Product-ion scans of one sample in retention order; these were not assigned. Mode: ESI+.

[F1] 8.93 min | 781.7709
Peak	m/z (Th)	norm. int.
1	118.122	2
2	132.138	96
3	389.305	2
4	476.326	2
5	699.622	2
6	746.625	7
7	781.769	100

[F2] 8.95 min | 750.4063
Peak	m/z (Th)	norm. int.
1	88.113	3
2	709.379	100
3	750.404	19

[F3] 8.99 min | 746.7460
Peak	m/z (Th)	norm. int.
1	88.113	11
2	102.128	3
3	184.073	7
4	369.355	3
5	447.394	1
6	605.548	19
7	631.564	5
8	711.626	2
9	729.614	2
10	746.745	100

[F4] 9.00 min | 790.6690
Peak	m/z (Th)	norm. int.
1	184.073	3
2	264.270	2
3	605.546	59
4	649.522	2
5	649.647	66
6	732.547	5
7	772.715	6
8	773.613	3
9	790.658	100

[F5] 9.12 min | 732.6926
Peak	m/z (Th)	norm. int.
1	74.099	1
2	88.114	11
3	184.073	22
4	591.566	1
5	601.522	1
6	715.609	2
7	715.638	1
8	732.697	100

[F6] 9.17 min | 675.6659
Peak	m/z (Th)	norm. int.
1	281.284	2
2	360.350	34
3	638.580	3
4	640.624	100
5	641.684	3
6	642.088	4
7	642.287	7
8	642.666	17
9	658.636	7
10	675.662	9

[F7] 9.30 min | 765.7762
Peak	m/z (Th)	norm. int.
1	59.064	2
2	88.113	18
3	102.129	1
4	264.268	2
5	580.537	7
6	660.665	15
7	678.672	8
8	707.544	2
9	748.652	1
10	765.780	100

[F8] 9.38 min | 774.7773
Peak	m/z (Th)	norm. int.
1	88.113	13
2	184.074	4
3	264.266	1
4	492.477	1
5	520.508	2
6	739.656	3
7	756.720	4
8	757.665	1
9	772.292	1
10	774.779	100

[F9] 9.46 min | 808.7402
Peak	m/z (Th)	norm. int.
1	88.113	18
2	146.154	1
3	184.073	4
4	505.297	1
5	757.569	3
6	773.608	8
7	791.550	2
8	791.617	1
9	791.650	2
10	808.732	100

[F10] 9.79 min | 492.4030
Peak	m/z (Th)	norm. int.
1	88.113	5
2	102.128	100
3	149.019	9
4	307.111	5
5	363.170	27
6	419.234	16
7	457.283	3
8	475.290	25
9	475.414	4
10	492.404	57

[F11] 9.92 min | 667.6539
Peak	m/z (Th)	norm. int.
1	313.270	52
2	489.430	4
3	552.504	25
4	649.648	100
5	650.676	11

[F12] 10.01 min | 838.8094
Peak	m/z (Th)	norm. int.
1	59.063	5
2	88.114	100
3	551.491	4
4	565.506	4
5	653.547	13
6	761.498	4
7	773.526	4
8	773.545	4
9	791.544	4
10	799.669	5

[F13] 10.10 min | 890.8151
Peak	m/z (Th)	norm. int.
1	59.063	1
2	88.077	1
3	88.114	17
4	579.533	1
5	887.940	1
6	890.807	100

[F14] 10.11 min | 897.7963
Peak	m/z (Th)	norm. int.
1	575.502	56
2	576.505	100
3	577.516	28
4	578.520	47
5	598.490	33
6	600.503	23
7	623.498	23
8	624.506	54
9	626.519	37
10	880.744	98

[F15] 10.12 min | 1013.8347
Peak	m/z (Th)	norm. int.
1	59.064	3
2	826.700	1
3	851.709	3
4	852.691	1
5	901.736	1
6	928.694	1
7	928.744	11
8	953.671	1
9	953.700	3
10	1013.826	100

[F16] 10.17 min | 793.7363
Peak	m/z (Th)	norm. int.
1	59.064	11
2	88.115	2
3	184.070	2
4	494.462	2
5	520.469	3
6	520.479	6
7	652.504	2
8	652.543	4
9	706.540	4
10	793.730	100

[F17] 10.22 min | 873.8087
Peak	m/z (Th)	norm. int.
1	550.489	44
2	573.486	34
3	574.489	62
4	577.517	37
5	578.521	75
6	599.501	45
7	600.504	100
8	602.521	59
9	604.536	37
10	856.744	80

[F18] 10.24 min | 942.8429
Peak	m/z (Th)	norm. int.
1	59.064	1
2	88.114	11
3	551.501	3
4	942.837	100

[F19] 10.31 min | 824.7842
Peak	m/z (Th)	norm. int.
1	523.467	17
2	524.476	28
3	525.478	29
4	549.487	26
5	550.490	76
6	551.495	100
7	552.506	49
8	553.509	54
9	578.522	29
10	579.525	38

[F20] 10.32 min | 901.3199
Peak	m/z (Th)	norm. int.
1	578.519	12
2	579.529	8
3	596.858	24
4	597.857	16
5	601.514	18
6	612.885	16
7	613.890	14
8	627.529	9
9	883.760	9
10	901.313	100

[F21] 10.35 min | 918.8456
Peak	m/z (Th)	norm. int.
1	612.885	12
2	613.889	100
3	614.896	19

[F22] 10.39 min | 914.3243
Peak	m/z (Th)	norm. int.
1	608.859	8
2	609.865	53
3	610.872	57
4	611.878	48
5	612.884	32
6	613.891	15
7	614.892	2
8	911.386	1
9	914.323	100

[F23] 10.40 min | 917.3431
Peak	m/z (Th)	norm. int.
1	610.872	2
2	611.878	25
3	612.882	85
4	613.888	64
5	614.895	18
6	914.400	3
7	917.341	100

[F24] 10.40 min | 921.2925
Peak	m/z (Th)	norm. int.
1	611.880	1
2	612.885	1
3	613.891	3
4	614.894	9
5	615.897	14
6	616.901	13
7	632.853	1
8	633.863	1
9	921.299	100

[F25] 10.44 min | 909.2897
Peak	m/z (Th)	norm. int.
1	577.523	2
2	604.831	11
3	605.840	12
4	606.847	11
5	607.852	10
6	608.861	9
7	609.863	7
8	610.871	6
9	611.881	3
10	909.296	100

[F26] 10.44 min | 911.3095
Peak	m/z (Th)	norm. int.
1	605.843	1
2	606.843	14
3	607.851	17
4	608.858	15
5	609.864	13
6	610.872	8
7	611.877	6
8	612.882	4
9	613.890	1
10	911.306	100

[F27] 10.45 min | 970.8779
Peak	m/z (Th)	norm. int.
1	88.077	1
2	88.113	13
3	621.293	1
4	845.541	2
5	875.584	1
6	905.632	1
7	935.694	1
8	970.872	100

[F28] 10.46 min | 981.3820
Peak	m/z (Th)	norm. int.
1	88.114	10
2	282.058	6
3	355.064	5
4	695.496	7
5	921.322	11
6	921.711	6
7	922.318	7
8	923.312	30
9	964.713	6
10	981.381	100

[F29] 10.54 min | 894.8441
Peak	m/z (Th)	norm. int.
1	59.064	1
2	88.113	12
3	576.376	1
4	577.377	1
5	611.505	1
6	623.504	2
7	829.660	4
8	859.709	5
9	877.710	2
10	894.837	100

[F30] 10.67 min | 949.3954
Peak	m/z (Th)	norm. int.
1	612.881	13
2	613.865	2
3	613.889	4
4	614.884	3
5	643.923	2
6	644.938	27
7	645.948	15
8	889.707	1
9	933.776	6
10	949.396	100

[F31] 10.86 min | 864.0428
Peak	m/z (Th)	norm. int.
1	563.538	43
2	564.541	83
3	577.516	10
4	578.520	20
5	589.552	44
6	590.557	100
7	592.573	5
8	604.537	5
9	618.588	3
10	846.796	30

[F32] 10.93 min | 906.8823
Peak	m/z (Th)	norm. int.
1	523.469	9
2	551.501	18
3	577.516	24
4	579.532	41
5	605.547	100
6	607.562	50
7	633.578	71
8	661.608	11
9	889.814	4

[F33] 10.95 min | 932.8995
Peak	m/z (Th)	norm. int.
1	549.486	19
2	577.518	57
3	603.532	14
4	605.548	58
5	631.564	54
6	633.580	100
7	659.595	82
8	661.612	18
9	687.629	10
10	915.834	10

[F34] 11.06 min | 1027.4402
Peak	m/z (Th)	norm. int.
1	509.857	2
2	633.929	12
3	634.935	81
4	635.939	11
5	760.014	12
6	761.025	3
7	902.342	3
8	1027.427	100

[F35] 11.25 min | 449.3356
Peak	m/z (Th)	norm. int.
1	59.063	52
2	88.114	1
3	102.128	1
4	366.177	1
5	368.335	2
6	389.073	1
7	414.285	2
8	449.339	100

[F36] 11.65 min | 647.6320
Peak	m/z (Th)	norm. int.
1	391.396	1
2	441.289	1
3	647.631	100

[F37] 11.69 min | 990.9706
Peak	m/z (Th)	norm. int.
1	551.502	15
2	577.515	35
3	579.532	40
4	605.547	31
5	607.565	6
6	663.626	11
7	689.643	67
8	691.658	47
9	717.672	100
10	745.703	7

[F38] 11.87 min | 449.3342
Peak	m/z (Th)	norm. int.
1	59.063	49
2	88.113	1
3	449.339	100

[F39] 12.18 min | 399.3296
Peak	m/z (Th)	norm. int.
1	59.065	19
2	88.114	63
3	102.128	31
4	199.071	29
5	256.965	25
6	299.160	60
7	338.966	84
8	339.153	18
9	381.316	100
10	382.369	18

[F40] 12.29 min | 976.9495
Peak	m/z (Th)	norm. int.
1	565.553	5
2	579.533	6
3	605.548	4
4	647.631	8
5	649.646	11
6	675.663	24
7	677.679	9
8	703.694	100
9	959.933	15
10	976.960	88

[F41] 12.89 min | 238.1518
Peak	m/z (Th)	norm. int.
1	84.083	9
2	88.113	100
3	98.976	8
4	154.098	9
5	196.108	13
6	196.144	22
7	203.092	14
8	221.109	9
9	221.152	32
10	238.154	100

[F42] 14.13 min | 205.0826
Peak	m/z (Th)	norm. int.
1	122.943	16
2	127.956	70
3	128.956	24
4	163.968	48
5	169.965	100
6	170.088	19
7	170.966	51
8	186.994	82
9	187.993	42
10	188.098	16

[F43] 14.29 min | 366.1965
Peak	m/z (Th)	norm. int.
1	88.113	57
2	201.045	9
3	223.105	2
4	279.093	100
5	331.253	3
6	349.293	2
7	366.197	37

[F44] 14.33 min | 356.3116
Peak	m/z (Th)	norm. int.
1	88.113	100
2	102.128	17
3	227.126	16
4	249.185	11
5	322.314	9
6	339.202	22
7	339.252	7
8	339.290	7
9	339.342	80
10	356.315	87

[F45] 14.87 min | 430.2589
Peak	m/z (Th)	norm. int.
1	88.113	100
2	102.128	27
3	344.979	12
4	384.331	21
5	395.277	10
6	395.318	6
7	413.213	7
8	413.248	11
9	413.309	13
10	413.359	6

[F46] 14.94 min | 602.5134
Peak	m/z (Th)	norm. int.
1	88.077	1
2	88.113	44
3	212.117	2
4	602.515	100

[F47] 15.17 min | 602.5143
Peak	m/z (Th)	norm. int.
1	88.113	42
2	212.116	1
3	542.941	1
4	602.515	100

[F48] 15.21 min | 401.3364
Peak	m/z (Th)	norm. int.
1	59.064	6
2	88.113	28
3	89.117	7
4	132.138	2
5	269.103	2
6	341.092	7
7	343.295	2
8	365.322	3
9	383.332	9
10	401.340	100

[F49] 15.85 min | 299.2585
Peak	m/z (Th)	norm. int.
1	88.114	11
2	96.952	10
3	130.939	75
4	153.013	9
5	180.977	8
6	187.001	100
7	217.080	9
8	243.064	39
9	281.250	15
10	282.283	16

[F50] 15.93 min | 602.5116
Peak	m/z (Th)	norm. int.
1	88.113	46
2	212.120	2
3	602.515	100

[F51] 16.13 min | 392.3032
Peak	m/z (Th)	norm. int.
1	71.087	3
2	113.132	3
3	149.023	100
4	150.026	50
5	167.033	14
6	168.036	7
7	261.138	3
8	262.151	3
9	279.157	4
10	280.161	9

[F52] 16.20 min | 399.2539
Peak	m/z (Th)	norm. int.
1	59.064	5
2	88.113	17
3	102.129	9
4	199.072	10
5	256.963	17
6	299.160	14
7	338.966	52
8	381.315	27
9	382.374	4
10	399.250	100

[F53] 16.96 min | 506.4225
Peak	m/z (Th)	norm. int.
1	88.113	34
2	102.128	3
3	116.144	100
4	506.419	64

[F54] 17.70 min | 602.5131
Peak	m/z (Th)	norm. int.
1	88.113	44
2	212.116	1
3	602.516	100

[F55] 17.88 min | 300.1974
Peak	m/z (Th)	norm. int.
1	88.114	16
2	133.085	8
3	247.170	11
4	247.241	10
5	265.178	21
6	265.214	16
7	265.252	11
8	283.178	100
9	283.223	14
10	283.262	32

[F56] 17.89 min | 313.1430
Peak	m/z (Th)	norm. int.
1	59.063	8
2	88.113	3
3	91.055	74
4	149.023	100
5	205.086	33
6	253.154	5
7	278.219	6
8	296.200	4
9	296.226	16
10	313.141	67

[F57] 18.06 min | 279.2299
Peak	m/z (Th)	norm. int.
1	98.976	100
2	136.921	5
3	149.023	36
4	158.996	94
5	159.032	52
6	201.045	53
7	219.017	15
8	219.053	34
9	219.088	12
10	279.230	5

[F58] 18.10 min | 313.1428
Peak	m/z (Th)	norm. int.
1	59.063	8
2	91.055	75
3	149.023	100
4	205.086	37
5	212.132	3
6	239.070	5
7	271.941	3
8	278.217	5
9	296.227	16
10	313.144	55

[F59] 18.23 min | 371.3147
Peak	m/z (Th)	norm. int.
1	59.064	100
2	88.112	20
3	129.055	36
4	132.132	12
5	241.182	16
6	336.263	12
7	354.277	16
8	354.344	18
9	354.372	21
10	371.320	54

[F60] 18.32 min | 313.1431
Peak	m/z (Th)	norm. int.
1	59.064	8
2	91.055	79
3	149.022	100
4	205.086	41
5	239.072	8
6	278.220	6
7	295.232	4
8	296.148	4
9	296.230	23
10	313.142	58

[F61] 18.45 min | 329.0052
Peak	m/z (Th)	norm. int.
1	59.063	14
2	98.985	69
3	174.991	30
4	176.986	16
5	251.000	24
6	252.996	31
7	270.144	9
8	294.212	14
9	312.220	10
10	329.007	100

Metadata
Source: Homo sapiens
Sample: strain: GSC 8-11; genotype: ACADM knockdown (shACADM6); material: cultured cells
Data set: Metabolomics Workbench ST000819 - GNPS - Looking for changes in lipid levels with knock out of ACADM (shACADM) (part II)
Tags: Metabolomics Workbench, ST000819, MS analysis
